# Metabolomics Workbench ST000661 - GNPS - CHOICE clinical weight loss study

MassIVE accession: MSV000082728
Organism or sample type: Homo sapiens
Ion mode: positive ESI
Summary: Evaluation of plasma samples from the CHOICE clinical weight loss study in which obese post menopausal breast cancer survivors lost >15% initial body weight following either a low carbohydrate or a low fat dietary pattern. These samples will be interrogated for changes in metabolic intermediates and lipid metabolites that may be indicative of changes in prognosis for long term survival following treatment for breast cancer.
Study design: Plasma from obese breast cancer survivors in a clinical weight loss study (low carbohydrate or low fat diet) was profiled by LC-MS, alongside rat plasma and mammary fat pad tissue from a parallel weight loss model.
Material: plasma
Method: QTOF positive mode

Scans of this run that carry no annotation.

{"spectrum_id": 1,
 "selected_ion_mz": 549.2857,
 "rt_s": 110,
 "peakList": [[59.064, 12], [59.073, 4], [59.089, 2], [162.959, 1], [184.074, 3], [195.047, 4], [435.165, 2], [549.282, 100]]}

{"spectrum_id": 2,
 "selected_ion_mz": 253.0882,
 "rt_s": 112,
 "peakList": [[59.064, 42], [88.937, 3], [114.953, 3], [116.968, 77], [134.978, 5], [195.036, 100], [253.088, 8]]}

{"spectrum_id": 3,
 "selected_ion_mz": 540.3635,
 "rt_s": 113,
 "peakList": [[104.111, 6], [143.135, 1], [184.074, 17], [436.169, 4], [457.155, 1], [481.350, 2], [482.356, 20], [482.372, 10], [498.174, 4], [522.362, 14], [540.370, 100]]}

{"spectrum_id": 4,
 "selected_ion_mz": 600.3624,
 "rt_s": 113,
 "peakList": [[60.084, 2], [124.999, 4], [184.073, 28], [184.095, 2], [262.054, 2], [319.195, 52], [320.196, 42], [337.208, 2], [338.210, 3], [406.201, 3], [527.294, 2], [539.195, 8], [540.235, 6], [600.362, 100]]}

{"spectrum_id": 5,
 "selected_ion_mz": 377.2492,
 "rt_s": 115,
 "peakList": [[57.073, 3], [98.977, 3], [232.989, 5], [247.102, 3], [256.965, 34], [318.179, 4], [319.195, 100], [335.177, 6], [337.208, 7], [377.247, 15]]}

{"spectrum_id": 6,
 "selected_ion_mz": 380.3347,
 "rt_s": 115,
 "peakList": [[195.119, 5], [319.193, 18], [320.196, 100], [338.208, 8], [363.310, 39], [380.336, 5]]}

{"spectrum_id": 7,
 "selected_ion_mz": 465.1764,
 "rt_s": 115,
 "peakList": [[112.997, 17], [117.010, 6], [147.020, 7], [195.036, 15], [195.059, 4], [213.051, 53], [223.171, 8], [259.013, 100], [331.128, 9], [377.084, 17], [409.117, 5], [433.153, 13], [465.176, 92]]}

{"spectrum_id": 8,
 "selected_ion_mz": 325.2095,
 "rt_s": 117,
 "peakList": [[112.993, 3], [181.061, 4], [184.068, 5], [195.033, 1], [240.099, 3], [255.163, 3], [296.061, 2], [325.211, 100]]}

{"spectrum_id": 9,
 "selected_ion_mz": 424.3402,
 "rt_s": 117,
 "peakList": [[149.026, 20], [195.039, 2], [211.147, 10], [230.251, 11], [261.146, 6], [304.210, 28], [319.196, 13], [322.232, 3], [323.187, 40], [406.325, 34], [424.341, 100]]}

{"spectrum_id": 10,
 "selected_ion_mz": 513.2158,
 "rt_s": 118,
 "peakList": [[125.000, 11], [166.064, 6], [184.075, 39], [185.073, 6], [186.075, 5], [232.980, 16], [250.989, 5], [319.195, 21], [327.285, 7], [457.150, 100], [494.355, 7], [495.361, 8], [510.341, 4], [510.379, 5]]}

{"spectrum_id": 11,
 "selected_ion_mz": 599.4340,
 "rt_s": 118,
 "peakList": [[104.109, 6], [163.112, 4], [319.196, 100], [319.229, 4], [327.283, 6], [364.188, 4], [473.267, 10], [492.343, 6], [510.349, 5], [526.295, 4], [581.372, 4], [582.369, 4], [599.438, 79]]}

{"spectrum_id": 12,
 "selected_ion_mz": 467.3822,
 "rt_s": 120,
 "peakList": [[59.065, 46], [59.074, 8], [59.089, 3], [261.017, 4], [404.363, 18], [414.347, 9], [467.382, 100]]}

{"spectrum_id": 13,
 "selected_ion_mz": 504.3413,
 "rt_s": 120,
 "peakList": [[104.108, 12], [445.266, 78], [504.346, 100]]}

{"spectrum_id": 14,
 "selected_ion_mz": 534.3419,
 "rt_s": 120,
 "peakList": [[104.109, 3], [146.981, 4], [327.302, 2], [328.295, 3], [329.301, 1], [397.047, 1], [431.246, 1], [474.269, 14], [475.234, 1], [475.268, 34], [534.345, 100]]}

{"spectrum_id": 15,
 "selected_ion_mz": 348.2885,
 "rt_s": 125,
 "peakList": [[113.063, 5], [116.971, 6], [121.054, 5], [195.035, 8], [205.101, 4], [306.181, 11], [307.194, 100], [307.216, 9], [313.253, 3], [313.278, 8], [325.204, 5], [331.283, 8], [348.287, 66]]}

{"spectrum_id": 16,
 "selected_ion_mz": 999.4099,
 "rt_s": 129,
 "peakList": [[455.136, 14], [511.199, 84], [999.408, 100]]}

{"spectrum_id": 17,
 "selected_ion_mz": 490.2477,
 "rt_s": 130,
 "peakList": [[147.020, 18], [148.024, 5], [175.016, 4], [241.061, 3], [321.030, 34], [322.031, 28], [377.092, 46], [378.095, 100], [433.154, 8], [434.157, 42]]}

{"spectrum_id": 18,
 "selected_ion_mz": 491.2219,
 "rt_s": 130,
 "peakList": [[147.022, 9], [149.023, 5], [175.017, 11], [195.037, 5], [321.038, 8], [322.034, 25], [323.036, 45], [377.092, 7], [378.097, 41], [379.100, 86], [431.017, 4], [433.160, 7], [434.156, 18], [434.183, 5], [435.159, 30], [435.184, 3], [491.222, 100]]}

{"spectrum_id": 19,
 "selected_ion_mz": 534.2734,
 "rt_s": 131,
 "peakList": [[244.996, 6], [321.030, 8], [377.090, 20], [433.154, 100], [489.223, 5], [534.274, 58]]}

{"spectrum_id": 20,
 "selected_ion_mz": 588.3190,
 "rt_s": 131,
 "peakList": [[100.114, 15], [100.127, 4], [195.034, 7], [196.040, 6], [321.032, 3], [377.096, 6], [394.042, 3], [394.078, 6], [401.190, 4], [433.152, 40], [471.105, 3], [485.096, 2], [528.199, 5], [532.130, 24], [532.164, 2], [547.302, 3], [588.325, 100]]}

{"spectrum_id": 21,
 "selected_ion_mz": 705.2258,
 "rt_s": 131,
 "peakList": [[217.017, 41], [455.137, 23], [511.198, 90], [649.173, 3], [705.229, 100]]}

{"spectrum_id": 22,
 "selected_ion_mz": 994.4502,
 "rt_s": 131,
 "peakList": [[321.024, 5], [377.093, 23], [433.156, 36], [489.217, 100], [506.243, 29], [865.283, 3], [865.316, 11], [921.345, 4], [921.374, 5], [934.422, 3], [977.423, 5], [977.448, 5], [994.454, 40]]}

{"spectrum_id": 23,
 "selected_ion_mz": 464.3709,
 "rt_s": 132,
 "peakList": [[95.088, 4], [155.007, 13], [171.138, 15], [195.036, 10], [223.167, 13], [282.050, 7], [292.301, 100], [296.200, 4], [310.305, 34], [310.339, 9], [313.218, 9], [345.210, 5], [383.322, 5], [390.286, 4], [429.346, 13], [446.305, 44], [447.344, 20], [447.355, 10], [464.375, 20]]}

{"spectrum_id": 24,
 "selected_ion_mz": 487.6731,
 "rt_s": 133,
 "peakList": [[171.148, 6], [217.105, 7], [235.108, 37], [281.063, 46], [281.076, 32], [281.149, 8], [293.298, 8], [427.012, 100], [427.200, 30], [444.262, 20]]}

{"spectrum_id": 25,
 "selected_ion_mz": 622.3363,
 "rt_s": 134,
 "peakList": [[104.107, 4], [162.946, 2], [184.071, 6], [233.987, 3], [236.985, 2], [324.918, 2], [427.012, 5], [428.005, 4], [428.022, 3], [447.227, 4], [459.217, 2], [459.225, 2], [502.254, 1], [503.239, 5], [506.294, 14], [506.328, 2], [562.133, 2], [562.323, 12], [604.031, 2], [622.338, 100]]}

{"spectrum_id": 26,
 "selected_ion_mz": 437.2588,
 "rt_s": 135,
 "peakList": [[295.192, 100], [313.207, 12], [336.222, 15], [355.209, 6], [355.220, 4], [355.252, 5], [377.197, 25], [393.045, 5], [395.127, 5]]}

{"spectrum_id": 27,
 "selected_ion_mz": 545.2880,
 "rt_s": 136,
 "peakList": [[59.064, 3], [279.954, 11], [351.227, 13], [485.154, 48], [485.297, 15], [486.263, 5], [504.198, 100], [527.197, 10]]}

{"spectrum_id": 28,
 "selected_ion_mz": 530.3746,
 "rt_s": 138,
 "peakList": [[232.983, 32], [250.996, 4], [471.303, 5], [489.223, 100], [507.230, 5], [530.377, 18]]}

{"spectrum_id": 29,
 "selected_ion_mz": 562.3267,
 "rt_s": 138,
 "peakList": [[306.003, 8], [306.051, 4], [441.972, 20], [504.275, 5], [506.292, 16], [562.322, 100]]}

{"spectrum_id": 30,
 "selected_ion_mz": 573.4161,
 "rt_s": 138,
 "peakList": [[116.966, 4], [195.034, 6], [195.045, 1], [217.023, 4], [453.173, 21], [453.226, 2], [471.200, 5], [513.120, 3], [513.206, 7], [513.325, 4], [513.356, 3], [571.591, 4], [573.416, 100]]}

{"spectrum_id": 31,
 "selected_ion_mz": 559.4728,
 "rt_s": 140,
 "peakList": [[59.062, 3], [111.121, 2], [195.036, 2], [289.221, 3], [291.221, 3], [455.227, 1], [499.259, 2], [518.247, 2], [541.335, 3], [541.445, 8], [557.695, 2], [559.471, 100]]}

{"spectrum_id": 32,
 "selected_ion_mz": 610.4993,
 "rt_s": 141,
 "peakList": [[86.100, 7], [104.110, 10], [125.002, 3], [184.072, 100], [279.231, 15], [313.234, 5], [355.072, 7], [403.347, 4], [415.208, 3], [416.209, 6], [460.207, 3], [489.229, 9], [490.222, 9], [510.768, 15], [524.369, 18], [539.453, 7], [557.471, 4], [562.318, 17], [575.464, 31], [580.310, 10], [592.285, 4], [592.464, 4], [593.479, 18]]}

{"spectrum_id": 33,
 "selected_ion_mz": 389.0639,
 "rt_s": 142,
 "peakList": [[116.969, 36], [134.978, 5], [195.036, 100], [371.055, 17], [389.066, 5]]}

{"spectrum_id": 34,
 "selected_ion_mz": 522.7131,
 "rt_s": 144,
 "peakList": [[86.098, 13], [104.106, 11], [184.074, 100], [328.319, 25], [468.394, 38], [486.395, 38], [504.356, 39]]}

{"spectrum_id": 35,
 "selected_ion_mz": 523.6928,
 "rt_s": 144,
 "peakList": [[125.002, 6], [166.067, 13], [184.073, 100], [184.087, 14], [341.309, 15], [403.221, 6], [419.351, 8], [459.424, 13], [487.414, 14], [505.419, 9], [505.436, 9], [506.361, 66]]}

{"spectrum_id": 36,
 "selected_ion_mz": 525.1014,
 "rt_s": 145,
 "peakList": [[86.098, 6], [104.108, 23], [125.001, 7], [184.074, 100], [185.080, 4], [258.112, 4], [341.308, 5], [506.358, 52], [507.363, 18], [522.706, 5], [522.737, 5]]}

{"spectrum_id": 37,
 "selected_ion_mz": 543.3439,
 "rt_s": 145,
 "peakList": [[86.098, 1], [104.109, 9], [162.946, 2], [181.027, 1], [184.071, 1], [192.956, 1], [236.986, 1], [240.099, 1], [316.946, 1], [323.225, 1], [341.305, 3], [343.664, 1], [346.961, 1], [447.216, 1], [447.293, 1], [459.218, 3], [477.224, 1], [503.244, 1], [503.261, 1], [506.289, 2], [506.360, 13], [513.810, 4], [541.635, 2], [541.670, 1], [543.344, 100]]}

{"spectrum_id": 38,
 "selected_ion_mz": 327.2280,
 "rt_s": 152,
 "peakList": [[59.062, 1], [98.987, 1], [250.996, 2], [309.207, 4], [309.226, 6], [310.172, 2], [327.228, 100]]}

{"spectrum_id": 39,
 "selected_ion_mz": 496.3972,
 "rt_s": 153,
 "peakList": [[89.060, 10], [104.110, 42], [184.074, 100], [184.098, 5], [194.080, 4], [283.173, 27], [341.312, 7], [419.347, 6], [449.366, 23], [455.162, 12], [460.381, 23], [461.395, 12], [478.331, 24], [479.260, 12], [479.402, 47], [496.397, 53]]}

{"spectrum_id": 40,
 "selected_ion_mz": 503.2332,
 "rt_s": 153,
 "peakList": [[147.016, 9], [147.029, 12], [184.081, 13], [321.031, 87], [377.093, 100], [433.150, 20], [447.170, 8], [503.237, 75]]}

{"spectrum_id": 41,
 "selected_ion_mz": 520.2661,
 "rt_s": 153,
 "peakList": [[147.021, 7], [184.085, 7], [321.032, 35], [377.092, 73], [433.152, 30], [433.170, 4], [447.172, 16], [459.210, 8], [459.230, 13], [479.180, 11], [479.201, 35], [479.216, 5], [497.213, 11], [503.227, 100], [520.264, 68]]}

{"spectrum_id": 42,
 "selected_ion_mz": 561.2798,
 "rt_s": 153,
 "peakList": [[59.060, 2], [59.066, 8], [59.073, 1], [321.199, 2], [459.216, 13], [478.323, 6], [479.188, 4], [479.220, 4], [501.180, 13], [520.272, 13], [559.515, 18], [561.283, 100]]}

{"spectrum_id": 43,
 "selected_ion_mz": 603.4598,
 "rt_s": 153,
 "peakList": [[195.037, 5], [321.212, 100], [339.225, 5], [585.415, 5], [603.458, 53]]}

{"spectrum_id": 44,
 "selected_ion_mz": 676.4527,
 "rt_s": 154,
 "peakList": [[124.998, 2], [184.072, 27], [482.303, 2], [557.165, 6], [616.176, 52], [676.454, 100]]}

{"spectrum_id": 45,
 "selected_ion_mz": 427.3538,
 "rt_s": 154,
 "peakList": [[69.074, 5], [159.120, 3], [163.108, 2], [165.092, 47], [177.093, 2], [177.126, 2], [191.104, 2], [191.118, 4], [203.144, 5], [205.121, 16], [217.014, 8], [219.139, 2], [232.994, 15], [233.149, 2], [307.231, 3], [309.246, 4], [345.275, 9], [409.341, 2], [427.354, 100]]}

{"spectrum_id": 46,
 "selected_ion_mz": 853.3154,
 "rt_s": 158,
 "peakList": [[217.017, 34], [659.285, 67], [853.316, 100]]}

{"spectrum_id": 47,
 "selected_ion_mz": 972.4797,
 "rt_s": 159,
 "peakList": [[581.242, 16], [637.305, 100], [654.332, 27], [972.484, 19]]}

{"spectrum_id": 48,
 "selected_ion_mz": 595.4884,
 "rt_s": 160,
 "peakList": [[169.123, 7], [273.145, 8], [277.218, 6], [297.246, 12], [316.197, 6], [337.023, 19], [375.362, 10], [401.190, 43], [401.207, 17], [405.382, 3], [463.386, 27], [469.104, 11], [525.185, 19], [535.281, 12], [559.444, 12], [559.480, 39], [560.471, 8], [577.485, 100], [577.535, 4], [595.486, 62]]}

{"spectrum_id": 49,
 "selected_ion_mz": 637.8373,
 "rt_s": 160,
 "peakList": [[337.024, 17], [393.086, 13], [469.115, 7], [525.180, 34], [581.243, 100], [582.249, 4]]}

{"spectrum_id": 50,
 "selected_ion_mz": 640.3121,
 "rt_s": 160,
 "peakList": [[337.025, 1], [338.027, 2], [339.029, 4], [395.089, 3], [471.116, 2], [472.121, 2], [525.178, 1], [526.190, 2], [527.180, 5], [527.201, 3], [528.190, 6], [583.251, 16], [584.254, 41], [640.313, 100]]}

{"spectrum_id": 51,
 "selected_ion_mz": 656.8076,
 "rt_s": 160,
 "peakList": [[337.024, 3], [339.028, 3], [394.087, 4], [525.181, 6], [526.187, 3], [527.188, 9], [581.243, 31], [582.249, 8], [583.250, 33], [637.304, 82], [639.312, 100], [654.328, 8], [656.810, 15]]}
